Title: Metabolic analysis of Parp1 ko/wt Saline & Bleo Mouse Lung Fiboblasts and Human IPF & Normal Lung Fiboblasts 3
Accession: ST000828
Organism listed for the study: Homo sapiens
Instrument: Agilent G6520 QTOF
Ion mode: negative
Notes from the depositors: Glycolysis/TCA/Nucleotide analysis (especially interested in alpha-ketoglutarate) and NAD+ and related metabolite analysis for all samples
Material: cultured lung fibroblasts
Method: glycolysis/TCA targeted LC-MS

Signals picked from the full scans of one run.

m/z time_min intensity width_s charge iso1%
299.002 32.74 8.7e2 41 - -
269.246 32.74 7.6e2 44 - -
828.986 32.74 7.1e2 13 - -
984.988 32.74 5.4e2 20 - -
223.023 32.76 8.3e2 25 - -
417.072 32.78 9.7e2 103 - -
345.086 32.79 9.6e2 15 - -
151.052 32.79 8.2e2 13 - -
258.921 32.81 8.7e2 13 - -
195.031 32.81 6.9e2 26 - -
293.176 32.81 6.9e2 34 - -
137.891 32.81 6.9e2 59 - -
152.934 32.81 6.2e2 10 - -
158.080 32.81 6.1e2 27 - -
347.088 32.81 5.9e2 11 - -
177.041 32.83 9.0e2 22 - -
112.985 32.83 5.9e2 23 - -
129.092 32.84 1.1e3 32 - -
999.015 32.84 1.1e3 131 - -
132.899 32.84 8.5e2 65 - -
195.905 32.84 5.9e2 31 - -
293.182 32.84 5.1e2 9 - -
174.990 32.86 8.3e2 24 - -
968.993 32.86 5.9e2 17 - -
286.911 32.86 5.8e2 69 - -
303.234 32.86 5.6e2 15 - -
1008.000 32.88 1.2e3 39 1 31
242.219 32.88 8.0e2 9 - -
176.894 32.88 5.3e2 24 - -
1010.026 32.88 5.2e2 10 - -
209.066 32.89 9.9e2 6 - -
250.038 32.89 8.9e2 52 - -
250.980 32.89 8.1e2 15 - -
258.918 32.89 7.9e2 11 - -
130.088 32.89 5.5e2 14 - -
286.099 32.89 5.1e2 8 - -
271.084 32.91 1.1e3 13 - -
128.033 32.93 1.2e3 8 - -
269.243 32.93 7.5e2 21 - -
960.987 32.93 5.2e2 27 - -
225.078 32.94 6.3e2 25 - -
388.130 32.94 5.8e2 38 - -
281.247 32.96 1.0e3 6 - -
249.973 32.96 6.5e2 14 - -
265.147 32.98 7.9e2 54 - -
276.050 32.99 6.2e2 35 - -
481.963 32.99 5.6e2 7 - -
171.102 33.01 7.6e2 14 - -
329.093 33.01 5.5e2 22 - -
253.217 33.04 1.2e3 20 - -
152.931 33.04 6.0e2 16 - -
235.181 33.06 1.3e3 29 - -
286.100 33.06 5.7e2 5 - -
380.988 33.08 5.2e2 7 - -
209.932 33.08 5.2e2 6 - -
325.013 33.09 8.5e2 14 - -
262.060 33.09 7.7e2 15 - -
183.004 33.09 7.3e2 13 - -
199.169 33.11 6.7e2 25 - -
1008.003 33.14 1.2e3 51 - -
858.979 33.14 6.7e2 18 - -
121.033 33.16 1.3e3 52 - -
305.019 33.16 1.1e3 42 - -
1046.007 33.16 1.1e3 122 - -
978.977 33.16 8.4e2 83 - -
242.175 33.16 6.9e2 19 - -
593.978 33.16 6.9e2 22 - -
1080.011 33.16 6.3e2 15 - -
176.897 33.16 6.1e2 18 - -
989.020 33.16 6.0e2 8 - -
1006.980 33.16 5.9e2 38 - -
1005.000 33.16 5.7e2 8 - -
828.985 33.16 5.5e2 18 - -
962.992 33.16 5.5e2 10 - -
981.690 33.16 5.1e2 6 - -
316.063 33.18 7.9e2 10 - -
305.245 33.18 5.3e2 4 - -
599.104 33.18 5.2e2 20 - -
223.023 33.19 7.8e2 25 - -
211.063 33.19 7.8e2 26 - -
311.169 33.21 1.3e3 70 - -
253.215 33.21 9.8e2 15 - -
345.084 33.21 8.6e2 9 - -
199.171 33.21 7.4e2 11 - -
195.033 33.23 5.8e2 7 - -
116.073 33.24 6.1e2 27 - -
235.180 33.26 1.1e3 14 - -
347.005 33.28 6.3e2 8 - -
151.052 33.29 8.5e2 25 - -
209.068 33.29 8.3e2 22 - -
269.246 33.29 7.9e2 31 - -
709.939 33.29 6.2e2 53 - -
298.998 33.31 8.7e2 12 - -
603.959 33.31 8.4e2 10 - -
174.954 33.31 7.1e2 41 - -
339.028 33.31 6.1e2 9 - -
347.088 33.33 5.7e2 10 - -
157.086 33.34 5.9e2 13 - -
593.977 33.34 5.6e2 18 - -
258.920 33.38 8.2e2 36 - -
